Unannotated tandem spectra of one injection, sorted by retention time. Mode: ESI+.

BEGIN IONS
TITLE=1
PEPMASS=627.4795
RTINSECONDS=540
245.9347 3
332.9603 4
540.0063 4
542.0162 5
560.0165 3
623.0386 7
624.0320 75
624.4545 4
624.9257 4
625.0278 7
625.3207 4
625.4410 7
625.4721 5
627.4813 100
END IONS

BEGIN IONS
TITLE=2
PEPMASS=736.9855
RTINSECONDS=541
117.0862 8
280.1536 9
307.2690 9
309.2763 39
583.4246 11
733.5460 10
733.9753 11
734.0068 12
734.4652 9
734.5189 18
734.9987 18
735.3851 11
735.4344 11
736.9833 100
END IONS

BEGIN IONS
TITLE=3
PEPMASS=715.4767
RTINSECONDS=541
147.1168 9
149.1332 7
247.2418 9
308.2407 7
308.2679 7
324.2631 9
670.9648 6
712.4601 15
712.5292 11
712.7760 10
713.4474 6
713.4933 13
713.5651 13
715.4775 100
END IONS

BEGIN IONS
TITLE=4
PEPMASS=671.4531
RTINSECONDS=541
110.1007 5
123.0797 5
131.0653 5
145.1011 5
233.1811 5
309.2810 10
311.2945 7
387.2370 5
662.5247 5
668.9675 9
669.3428 6
669.4389 8
669.5114 5
671.4518 100
END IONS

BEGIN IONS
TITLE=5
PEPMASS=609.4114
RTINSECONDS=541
115.0791 4
166.1280 6
203.1402 4
215.1417 4
247.8357 5
282.2785 5
309.1683 4
477.3302 4
521.3403 4
555.1053 4
588.5255 4
606.3250 7
607.4209 6
609.4121 100
END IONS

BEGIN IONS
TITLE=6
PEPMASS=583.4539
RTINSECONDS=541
99.0752 4
105.0731 4
189.1679 3
267.9429 3
393.9770 5
417.2058 3
425.2834 4
478.0013 4
558.0206 15
565.9671 4
581.3779 5
581.4389 6
581.9114 5
583.4529 100
END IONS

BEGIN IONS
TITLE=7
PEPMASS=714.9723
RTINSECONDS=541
108.0855 11
307.2616 19
309.2799 36
323.2614 19
454.3488 11
649.4623 13
695.9875 10
711.5300 27
712.0413 12
712.4671 11
712.5372 11
713.1647 10
713.4527 16
714.9715 100
END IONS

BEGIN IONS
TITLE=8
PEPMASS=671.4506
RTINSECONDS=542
88.0429 5
97.0717 7
109.1005 9
199.1156 5
277.1726 5
309.2771 11
310.2806 7
361.1586 5
363.2492 7
385.2335 7
668.4447 8
669.4313 9
669.5095 7
671.4540 100
END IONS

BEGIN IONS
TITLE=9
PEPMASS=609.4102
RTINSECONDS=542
101.0941 8
128.1511 7
228.8184 7
283.2773 7
337.2596 11
401.2842 8
554.3619 8
588.5325 7
605.9210 7
606.3859 10
606.4266 8
607.3243 9
607.4176 16
609.4125 100
END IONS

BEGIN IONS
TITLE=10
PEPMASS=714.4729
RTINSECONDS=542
175.0995 6
203.0455 6
307.2572 9
309.2776 14
310.2864 12
323.2635 10
662.4301 6
679.4556 7
700.9065 7
711.5431 9
711.9987 17
712.4813 11
712.9612 15
714.4741 100
END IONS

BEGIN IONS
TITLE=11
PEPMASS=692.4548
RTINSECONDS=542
80.9468 8
155.1445 7
283.2669 13
309.2894 17
323.2483 6
334.1687 6
390.2558 6
476.3320 6
689.4565 9
689.5147 7
689.9836 15
690.4794 9
690.9482 16
692.4572 100
END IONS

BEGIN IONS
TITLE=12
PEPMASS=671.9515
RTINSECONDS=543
133.0910 9
199.1287 10
263.2415 9
307.2644 13
309.2852 17
310.2937 8
413.2584 8
651.4409 9
668.4402 8
668.4726 13
669.4125 12
669.5069 11
670.4462 75
671.9558 100
END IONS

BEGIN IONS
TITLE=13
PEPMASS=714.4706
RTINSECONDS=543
81.0299 5
302.2027 6
307.2606 9
309.2783 26
323.2588 8
325.2709 8
695.4777 8
711.1470 5
711.4851 10
711.5468 11
711.9954 7
712.4745 8
712.5238 15
714.4747 100
END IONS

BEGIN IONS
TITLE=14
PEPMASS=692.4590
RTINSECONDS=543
215.0920 11
309.2801 12
323.2686 11
372.2989 8
448.7711 10
523.4478 8
582.3824 8
634.7074 9
689.3529 9
689.4816 16
689.9905 11
690.4661 13
690.5276 9
692.4567 100
END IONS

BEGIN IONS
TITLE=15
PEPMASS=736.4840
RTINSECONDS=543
149.1316 6
165.1196 6
201.1124 6
283.2605 6
303.1882 7
309.2774 27
310.2838 8
312.3015 6
692.6766 7
733.4565 8
733.5264 14
733.5675 12
734.5168 10
736.4851 100
END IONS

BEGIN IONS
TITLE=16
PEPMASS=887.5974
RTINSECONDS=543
117.0901 14
302.2113 13
361.2772 11
864.5887 14
865.5845 11
879.0834 11
883.5867 25
883.6436 15
883.6846 14
884.5609 24
885.1305 22
885.5908 22
885.6373 26
887.6049 100
END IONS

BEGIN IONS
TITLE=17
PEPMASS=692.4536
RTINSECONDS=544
99.0809 6
262.8859 6
307.2596 5
308.2663 5
309.2798 15
310.2989 6
324.2629 7
411.2393 7
434.2578 7
689.4469 10
689.5327 14
689.9653 5
690.4829 10
692.4583 100
END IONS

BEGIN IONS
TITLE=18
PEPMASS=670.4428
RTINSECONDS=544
235.9002 7
263.2365 8
307.2692 14
309.2745 7
323.2516 7
385.2301 7
617.4149 7
636.4142 8
652.4320 8
666.9818 8
667.4453 9
667.9826 14
668.4323 17
670.4431 100
END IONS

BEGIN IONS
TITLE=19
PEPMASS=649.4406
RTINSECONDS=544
166.1053 9
169.1185 9
183.0980 8
264.2664 19
309.2835 15
313.1742 9
318.3221 8
509.3033 8
629.4529 8
646.4585 21
646.7495 14
647.4402 12
647.4760 13
649.4355 100
END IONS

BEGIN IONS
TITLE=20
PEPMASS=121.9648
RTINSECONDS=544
95.0568 6
121.9661 100
END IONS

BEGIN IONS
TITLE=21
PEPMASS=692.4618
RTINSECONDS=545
133.0869 14
183.0687 6
287.1013 7
309.2899 13
323.2576 9
347.1708 7
495.3148 7
562.8792 7
636.7014 6
689.4814 10
689.9440 7
690.3381 6
690.4461 8
692.4589 100
END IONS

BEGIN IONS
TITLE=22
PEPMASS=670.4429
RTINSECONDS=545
101.0686 8
217.1244 9
233.1847 10
309.2756 18
310.2888 9
323.2579 17
494.2971 9
559.4285 8
624.7459 11
666.4689 10
667.5109 15
667.5610 8
668.4599 19
670.4422 100
END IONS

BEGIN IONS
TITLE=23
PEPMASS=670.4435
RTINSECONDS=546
117.0910 12
257.1633 8
257.1920 8
282.7043 8
307.2678 10
309.2798 9
385.2398 10
667.3430 8
667.4877 14
667.7209 15
667.9797 12
668.4183 9
668.6589 8
670.4445 100
END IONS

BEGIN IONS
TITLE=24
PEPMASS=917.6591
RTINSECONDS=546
115.0765 10
175.1369 12
323.2575 9
677.9944 13
789.9917 16
913.5825 27
913.6522 11
914.5553 16
914.5922 12
915.0773 10
915.6075 26
915.6833 10
915.9326 12
917.6586 100
END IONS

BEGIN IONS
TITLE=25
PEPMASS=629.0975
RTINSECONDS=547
154.0583 28
189.1711 22
213.1629 20
233.1610 25
394.3735 20
431.2021 23
461.5242 21
590.0637 23
625.3599 26
625.4707 21
626.4210 30
626.9280 43
627.3050 21
627.4249 100
END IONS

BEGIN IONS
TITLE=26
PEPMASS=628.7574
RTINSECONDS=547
123.0770 7
173.1151 8
215.1456 6
244.1668 6
329.2263 6
355.2806 7
392.9732 7
472.3341 6
494.3495 7
625.4355 12
625.4785 8
625.9530 6
626.4236 24
628.7568 100
END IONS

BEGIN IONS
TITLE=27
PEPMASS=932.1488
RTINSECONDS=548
127.0785 11
157.9933 10
311.2842 10
848.0588 12
852.5620 10
870.5932 10
927.7061 11
928.6164 13
928.6678 15
929.5724 11
929.6373 26
930.1280 11
930.6377 24
932.1452 100
END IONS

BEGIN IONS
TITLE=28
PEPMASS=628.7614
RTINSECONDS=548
175.1327 11
215.1403 6
218.0864 6
247.8273 9
296.2381 7
302.2043 7
611.2711 6
611.9219 6
625.4951 9
626.2980 9
626.3659 7
626.4109 36
626.9319 11
628.7609 100
END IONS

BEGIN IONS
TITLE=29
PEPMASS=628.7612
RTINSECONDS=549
133.0900 7
212.1559 5
218.1991 6
233.1791 5
247.8275 8
279.2381 5
286.8595 5
319.1789 9
475.2408 5
624.9758 5
625.4595 8
626.4152 23
626.9174 20
628.7592 100
END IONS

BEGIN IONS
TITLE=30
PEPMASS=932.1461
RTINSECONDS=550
87.0511 7
309.2877 9
829.3884 7
843.5507 8
848.5751 7
853.5448 7
870.6181 7
927.6619 9
929.1002 11
929.1567 9
929.6894 22
930.1395 11
930.6401 37
932.1439 100
END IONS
